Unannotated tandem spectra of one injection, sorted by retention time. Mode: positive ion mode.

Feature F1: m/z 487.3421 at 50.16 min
101.0726 20%
150.0930 7%
194.1178 10%
198.9989 5%
219.1125 8%
245.1273 6%
247.1285 7%
248.9475 7%
252.1624 5%
257.1735 5%
271.9944 8%
275.0161 5%
299.1086 6%
321.2017 6%
384.2557 6%
389.2080 6%
419.2356 6%
431.3505 7%
443.3112 5%
447.2901 11%
457.2907 5%
484.3791 5%
485.2881 6%
485.3030 10%
485.3486 100%
485.3862 16%

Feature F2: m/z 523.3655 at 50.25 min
87.0454 1%
89.0597 11%
133.0878 3%
197.0796 3%
210.1125 2%
211.0947 18%
212.0976 1%
261.0438 2%
267.1216 5%
268.1236 1%
268.1470 2%
279.1561 2%
313.2758 8%
341.2657 2%
381.1512 2%
385.1790 2%
401.2392 3%
435.2632 2%
445.2582 2%
457.3322 2%
481.2888 1%
520.3571 1%
520.3685 2%
521.3099 1%
521.3488 8%
521.3961 2%
521.4581 2%
523.3625 100%

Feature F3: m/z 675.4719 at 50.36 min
85.1005 4%
101.0716 4%
115.0742 4%
133.0865 7%
199.1339 5%
220.0929 7%
281.1736 4%
284.2683 9%
285.2700 5%
291.1907 4%
335.1687 8%
337.1640 5%
339.1455 4%
349.1648 4%
351.1816 4%
407.3101 5%
439.3789 5%
485.3221 4%
545.3422 10%
551.5126 4%
605.4725 5%
615.4095 5%
672.4512 6%
672.5487 5%
673.4381 7%
673.4659 5%
673.4985 8%
675.4689 100%

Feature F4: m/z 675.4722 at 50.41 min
87.0446 4%
89.0595 4%
90.0645 3%
101.0715 7%
133.0874 4%
210.0843 3%
217.1049 3%
227.1296 3%
255.2329 7%
259.1284 2%
261.0714 3%
269.2488 2%
271.2416 2%
284.2659 3%
349.1656 3%
355.2874 3%
375.3264 2%
393.2633 2%
399.1787 3%
400.2226 3%
505.3603 2%
545.3517 3%
605.4763 3%
673.4451 4%
673.4622 4%
673.4999 4%
673.5236 2%
675.4693 100%

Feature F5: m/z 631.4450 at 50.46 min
89.0617 2%
90.0625 2%
101.0716 6%
133.0846 3%
195.1262 2%
213.1131 4%
227.1275 6%
237.1069 2%
267.1201 2%
283.2676 2%
301.2134 2%
321.0753 2%
355.2822 2%
359.1667 3%
392.2429 2%
425.2380 2%
427.3087 2%
462.1779 2%
469.3555 4%
491.3405 3%
545.3414 3%
628.3300 3%
629.3581 2%
629.4227 4%
629.4414 4%
629.4778 3%
629.5123 2%
631.4426 100%

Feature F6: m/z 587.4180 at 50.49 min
71.0855 5%
85.0643 7%
89.0601 12%
101.0714 8%
116.1083 4%
209.1196 9%
213.1143 4%
227.1301 11%
232.0914 5%
313.2733 6%
315.1491 4%
335.1882 5%
337.1990 4%
383.2181 5%
387.2377 4%
419.3149 6%
425.3282 4%
445.2224 5%
503.3096 4%
527.3577 5%
584.4687 4%
585.3281 4%
585.3754 7%
585.4062 10%
585.4429 12%
585.4678 6%
585.4893 11%
587.4153 100%

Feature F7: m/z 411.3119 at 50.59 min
74.0961 7%
89.0596 5%
101.0715 11%
189.0166 4%
215.0376 5%
223.0965 6%
225.0582 4%
225.0742 6%
233.1146 4%
237.1089 6%
249.1106 6%
251.1269 4%
278.2193 4%
280.1582 4%
301.1405 9%
309.1534 4%
310.3100 5%
311.1653 4%
329.1776 4%
343.1872 4%
345.2431 4%
355.2263 5%
371.1604 4%
377.1978 4%
409.1845 10%
409.2196 8%
409.2618 8%
411.3087 100%

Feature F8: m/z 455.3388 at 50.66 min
85.1012 1%
87.0432 1%
89.0605 1%
97.1018 1%
101.0716 1%
267.1213 1%
275.1104 1%
301.1436 1%
383.2790 1%
413.2672 3%
453.3207 31%
455.3364 100%

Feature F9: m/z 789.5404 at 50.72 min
81.0302 1%
85.0633 2%
101.0705 6%
103.0753 3%
195.0991 2%
198.1256 2%
205.1440 2%
210.1117 2%
219.1593 2%
281.1884 2%
283.2644 2%
299.0655 2%
310.2840 2%
325.2719 3%
335.2602 2%
371.1624 2%
371.2981 2%
399.2178 2%
459.1924 2%
486.2158 2%
491.3155 2%
531.2141 2%
549.3423 2%
604.2835 2%
635.3452 2%
782.5386 2%
787.6388 3%
789.5359 100%

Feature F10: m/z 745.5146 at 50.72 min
81.0313 2%
133.0877 2%
195.0035 48%
196.0072 2%
227.1275 4%
240.0611 3%
267.1191 2%
283.2639 2%
287.0923 2%
291.1208 2%
309.2839 4%
310.1367 3%
310.2822 4%
397.2253 2%
521.2716 2%
549.3088 2%
549.4885 3%
551.5023 4%
561.4954 2%
571.4711 2%
589.4831 3%
593.3322 4%
609.3270 2%
709.3901 3%
743.4441 3%
743.4812 3%
743.5786 2%
745.5103 100%

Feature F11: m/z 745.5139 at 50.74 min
89.0596 1%
101.0712 3%
133.0856 2%
171.1029 1%
195.0040 39%
196.0065 2%
227.1296 1%
240.0584 1%
261.1848 1%
265.1408 1%
273.1837 1%
309.1313 2%
309.2795 2%
310.2838 3%
341.1591 1%
355.2820 1%
399.2389 2%
421.2234 4%
549.4891 4%
551.5010 2%
593.3338 4%
743.5007 3%
743.5732 2%
745.5095 100%

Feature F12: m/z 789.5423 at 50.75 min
99.0806 3%
101.0716 4%
115.0745 2%
121.1003 2%
195.1014 2%
209.1184 3%
227.1293 3%
237.1475 2%
281.1486 2%
299.0617 3%
310.2838 5%
327.0553 2%
337.1618 2%
387.2317 3%
427.2473 2%
447.3032 3%
465.2461 2%
466.3246 3%
477.3189 3%
491.3407 3%
491.3748 2%
580.3866 2%
605.4094 2%
647.5055 2%
679.4694 3%
767.5093 2%
787.6294 3%
789.5369 100%

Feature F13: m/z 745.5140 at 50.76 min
195.0039 28%
195.0985 1%
227.1270 1%
243.1563 1%
283.2658 2%
309.1282 1%
309.2826 2%
310.2834 3%
311.2881 2%
312.2946 1%
375.2175 1%
393.2257 1%
399.2350 2%
421.2229 1%
431.2604 1%
437.2164 1%
453.3164 1%
455.3323 1%
491.3214 1%
521.3175 1%
545.4629 1%
549.4866 3%
550.4917 1%
571.4681 2%
593.3340 2%
609.3257 2%
743.4871 1%
745.5106 100%

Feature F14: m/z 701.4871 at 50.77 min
89.0594 5%
101.0718 6%
123.0797 2%
203.0293 2%
213.1139 2%
229.1413 3%
232.0932 3%
283.2649 6%
293.2097 4%
299.0618 2%
309.2801 6%
310.2809 4%
311.2919 2%
313.2769 4%
335.2202 2%
347.1883 2%
349.1993 2%
355.0702 3%
371.1522 3%
430.3741 2%
441.3257 2%
447.3087 2%
521.2850 2%
549.3835 2%
699.4716 4%
699.5078 2%
699.5688 2%
701.4843 100%

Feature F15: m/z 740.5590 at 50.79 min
89.0590 5%
133.0861 6%
195.0038 25%
309.2800 100%
310.2837 23%

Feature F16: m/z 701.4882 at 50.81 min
71.0857 1%
89.0611 1%
101.0727 1%
103.0743 2%
163.0766 1%
185.0834 1%
199.1329 1%
241.1444 1%
283.2650 4%
287.2461 1%
309.2794 3%
310.2826 2%
311.2881 1%
327.1777 1%
331.0829 1%
355.0683 1%
356.0727 1%
359.0349 1%
365.1920 1%
427.2477 1%
431.2452 1%
455.3397 1%
463.2996 1%
623.3645 1%
699.4161 1%
699.4745 2%
699.5010 1%
701.4840 100%

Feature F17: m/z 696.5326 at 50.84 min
89.0597 4%
309.2796 100%
310.2837 24%

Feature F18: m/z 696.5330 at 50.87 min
89.0600 4%
133.0874 3%
309.2806 100%
310.2840 25%
694.4593 3%

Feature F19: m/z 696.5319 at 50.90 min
89.0601 4%
309.2797 100%
310.2836 20%
311.2855 4%

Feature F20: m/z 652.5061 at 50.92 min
89.0603 5%
133.0867 3%
309.2800 100%
310.2835 22%
311.2883 3%
649.4507 4%

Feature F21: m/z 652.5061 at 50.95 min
133.0870 3%
309.2800 100%
310.2834 22%
311.2874 4%

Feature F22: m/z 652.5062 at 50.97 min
89.0597 4%
133.0867 3%
309.2800 100%
310.2831 22%

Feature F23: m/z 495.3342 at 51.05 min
74.0955 3%
89.0615 9%
95.0508 3%
101.0719 3%
133.0861 11%
161.0953 3%
183.0640 11%
187.0368 19%
197.0786 4%
211.0959 3%
238.1137 4%
240.2319 3%
251.1280 5%
255.0570 3%
283.2662 5%
313.2745 4%
325.1646 3%
369.2474 3%
381.2787 5%
421.7667 4%
453.3358 4%
492.3010 3%
492.3737 3%
493.2458 4%
493.2780 3%
493.3098 4%
493.3487 5%
495.3313 100%

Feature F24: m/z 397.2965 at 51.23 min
101.0709 3%
116.0530 4%
183.0369 4%
185.0543 6%
209.0783 3%
217.0211 2%
267.1215 2%
311.1877 2%
311.3048 2%
315.1628 2%
329.2423 2%
345.2027 2%
353.1515 2%
355.1529 3%
355.2064 2%
357.2017 2%
358.9829 3%
375.0044 50%
376.0078 10%
377.0021 20%
378.0043 4%
384.9994 10%
386.9967 2%
389.0211 3%
395.2056 2%
395.2446 3%
395.2927 17%
397.2943 100%

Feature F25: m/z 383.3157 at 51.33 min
89.0611 1%
96.0174 1%
100.0759 4%
101.0716 3%
116.0533 5%
123.0412 2%
215.1280 1%
224.1819 1%
232.0975 1%
247.0908 2%
251.0430 1%
255.0602 1%
263.1268 1%
267.1237 1%
286.1411 1%
299.1101 1%
315.1936 1%
317.1321 1%
344.1848 1%
359.0222 1%
381.1322 2%
381.1602 2%
381.1852 3%
381.2026 2%
381.2260 4%
381.2599 4%
381.3005 5%
383.3145 100%

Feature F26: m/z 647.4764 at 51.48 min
62.9814 2%
89.0595 4%
177.1110 5%
195.1035 2%
227.0322 3%
247.0574 3%
261.1555 2%
267.1239 2%
280.2625 2%
283.2637 11%
284.2663 3%
309.2801 37%
310.2844 3%
311.2939 4%
312.2998 2%
313.3063 3%
381.1554 2%
395.2679 2%
431.2064 2%
435.2710 3%
450.2856 2%
475.3340 2%
481.4270 3%
533.3842 2%
645.4144 3%
645.4588 2%
645.5029 4%
647.4755 100%

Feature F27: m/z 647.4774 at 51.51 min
87.0446 2%
101.0726 5%
183.0991 2%
220.0659 2%
251.1651 2%
283.2641 5%
293.1714 2%
299.2585 2%
309.2808 23%
311.2959 11%
325.1867 2%
335.1489 2%
351.1780 2%
383.3319 2%
395.2631 2%
459.2000 3%
463.3059 3%
479.3636 2%
505.3527 4%
644.4149 2%
644.4575 2%
644.4913 2%
645.2588 2%
645.4194 2%
645.4667 4%
645.4959 5%
645.5484 2%
647.4739 100%

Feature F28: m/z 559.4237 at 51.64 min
89.0595 2%
97.1004 1%
101.0727 2%
116.1075 2%
219.1403 1%
249.1097 1%
252.1249 1%
255.2330 1%
283.2634 2%
303.1478 1%
337.1631 1%
354.2460 1%
389.2102 1%
423.3104 2%
427.2109 2%
433.2891 1%
495.3327 2%
515.2990 1%
557.3464 1%
557.3973 3%
557.4405 2%
557.4899 1%
559.4205 100%

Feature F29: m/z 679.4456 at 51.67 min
101.0731 3%
197.0777 5%
211.0954 10%
212.0974 2%
227.1275 2%
228.1297 2%
249.1110 2%
255.2338 2%
266.9998 2%
295.1192 2%
297.2810 3%
299.0677 2%
310.2841 2%
341.0217 2%
355.0730 7%
359.0302 5%
423.2007 22%
424.2047 4%
429.0901 5%
491.3363 13%
492.3399 2%
505.3516 13%
506.3577 5%
677.4230 2%
677.4851 14%
677.5357 2%
677.5716 6%
679.4419 100%

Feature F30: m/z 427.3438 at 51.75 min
101.0715 2%
171.0068 1%
189.0166 4%
213.0698 1%
225.0717 1%
225.1096 1%
255.1217 1%
281.1383 2%
282.1405 1%
301.1416 5%
302.1440 1%
313.1818 1%
315.1214 7%
317.1364 1%
341.2500 1%
342.2472 1%
359.2542 1%
365.1959 6%
375.1642 1%
381.2076 1%
382.2096 1%
385.1773 1%
389.2119 3%
425.2158 7%
425.2893 8%
425.3239 3%
425.3589 2%
427.3411 100%

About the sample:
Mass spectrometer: maXis
Run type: blank
Study: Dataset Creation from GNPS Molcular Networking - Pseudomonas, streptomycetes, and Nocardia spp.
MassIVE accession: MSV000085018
